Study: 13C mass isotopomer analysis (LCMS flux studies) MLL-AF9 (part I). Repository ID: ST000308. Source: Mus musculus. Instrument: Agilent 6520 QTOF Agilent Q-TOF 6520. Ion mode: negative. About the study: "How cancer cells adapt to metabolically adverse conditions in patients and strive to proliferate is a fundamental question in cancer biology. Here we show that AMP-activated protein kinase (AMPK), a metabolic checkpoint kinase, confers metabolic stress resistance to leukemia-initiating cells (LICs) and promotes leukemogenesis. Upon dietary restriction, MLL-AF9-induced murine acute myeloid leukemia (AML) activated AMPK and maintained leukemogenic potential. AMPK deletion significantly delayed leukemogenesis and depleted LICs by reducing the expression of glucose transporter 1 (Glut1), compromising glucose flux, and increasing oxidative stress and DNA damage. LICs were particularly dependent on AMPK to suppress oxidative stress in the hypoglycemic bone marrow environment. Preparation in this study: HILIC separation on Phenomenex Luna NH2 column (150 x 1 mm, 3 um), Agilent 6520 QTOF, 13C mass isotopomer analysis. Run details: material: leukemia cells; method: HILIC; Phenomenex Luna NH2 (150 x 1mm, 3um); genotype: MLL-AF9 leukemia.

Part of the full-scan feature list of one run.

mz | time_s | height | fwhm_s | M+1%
797.518 | 160 | 1.8e3 | 16 | -
326.036 | 160 | 1.6e3 | 19 | -
404.152 | 160 | 1.3e3 | 9 | -
785.519 | 161 | 2.6e3 | 34 | -
837.544 | 161 | 2.0e3 | 8 | -
756.509 | 161 | 1.7e3 | 9 | -
330.974 | 161 | 1.3e3 | 25 | -
227.198 | 161 | 1.2e3 | 14 | -
684.437 | 162 | 5.0e3 | 19 | 51
417.209 | 162 | 3.5e3 | 8 | 35
834.582 | 162 | 3.3e3 | 16 | -
708.479 | 162 | 2.0e3 | 18 | -
420.092 | 162 | 2.0e3 | 5 | -
798.515 | 162 | 1.7e3 | 15 | 75
860.584 | 162 | 1.4e3 | 12 | -
466.159 | 163 | 1.6e3 | 24 | -
232.922 | 163 | 1.3e3 | 9 | -
283.063 | 164 | 5.3e3 | 5 | -
583.269 | 164 | 3.1e3 | 8 | 40
813.538 | 164 | 2.3e3 | 45 | 48
349.203 | 164 | 1.9e3 | 10 | -
780.546 | 164 | 1.5e3 | 7 | 67
799.524 | 164 | 1.4e3 | 10 | -
232.924 | 164 | 1.4e3 | 30 | -
773.499 | 164 | 1.3e3 | 9 | -
397.157 | 164 | 1.3e3 | 7 | -
710.455 | 165 | 5.6e3 | 24 | 42
734.499 | 165 | 2.4e3 | 20 | 70
766.490 | 165 | 2.2e3 | 5 | -
981.020 | 165 | 1.9e3 | 96 | -
530.305 | 165 | 1.4e3 | 10 | -
239.065 | 165 | 1.3e3 | 8 | -
526.291 | 166 | 4.4e3 | 9 | 36
765.473 | 166 | 4.4e3 | 10 | -
528.307 | 166 | 2.6e3 | 8 | -
787.518 | 166 | 2.6e3 | 18 | -
383.141 | 166 | 1.8e3 | 9 | -
509.219 | 166 | 1.4e3 | 7 | -
247.043 | 167 | 3.9e3 | 18 | -
786.524 | 167 | 2.8e3 | 57 | -
